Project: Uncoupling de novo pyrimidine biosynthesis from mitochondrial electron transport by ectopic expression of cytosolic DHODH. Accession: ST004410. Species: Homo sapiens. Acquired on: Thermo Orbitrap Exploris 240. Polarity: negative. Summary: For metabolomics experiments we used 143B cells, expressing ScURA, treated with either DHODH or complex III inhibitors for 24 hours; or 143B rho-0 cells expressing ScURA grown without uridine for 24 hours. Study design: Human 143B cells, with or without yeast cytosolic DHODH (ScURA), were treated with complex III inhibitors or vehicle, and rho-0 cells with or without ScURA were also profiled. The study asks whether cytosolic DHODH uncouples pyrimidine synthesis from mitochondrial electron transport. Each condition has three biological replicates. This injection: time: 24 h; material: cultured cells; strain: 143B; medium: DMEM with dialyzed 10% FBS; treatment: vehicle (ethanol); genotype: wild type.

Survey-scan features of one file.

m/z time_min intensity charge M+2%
572.726 14.79 3.6e5 - -
238.898 14.79 2.7e5 - -
814.604 14.79 2.0e5 - -
623.710 14.79 1.9e5 - -
336.818 14.79 1.9e5 - -
118.964 14.79 1.6e5 - -
198.905 14.81 1.3e6 - -
450.787 14.81 1.1e6 - -
384.815 14.81 1.1e6 - -
304.870 14.81 6.5e5 - -
320.844 14.81 6.1e5 - -
466.761 14.81 6.1e5 - -
506.754 14.81 4.7e5 - -
216.916 14.81 4.5e5 - -
480.737 14.81 4.4e5 - -
161.958 14.81 3.9e5 - -
400.789 14.81 3.7e5 - -
360.835 14.81 3.5e5 - -
509.758 14.81 3.2e5 - -
632.728 14.81 3.2e5 - -
172.926 14.81 3.1e5 - -
442.781 14.81 2.9e5 - -
800.629 14.81 2.6e5 - -
729.675 14.81 2.3e5 - -
624.709 14.81 2.0e5 - -
184.971 14.81 1.9e5 - -
398.791 14.82 1.4e6 - -
154.916 14.82 1.3e6 - -
194.908 14.82 1.3e6 - -
118.958 14.82 7.0e5 - -
586.702 14.82 5.9e5 - -
97.984 14.82 4.9e5 - -
234.895 14.82 3.9e5 - -
564.720 14.82 3.6e5 - -
430.993 14.82 2.8e5 - -
482.735 14.82 2.6e5 - -
156.914 14.82 2.4e5 - -
588.700 14.82 2.3e5 - -
462.797 14.82 2.3e5 - -
269.249 14.82 2.0e5 - -
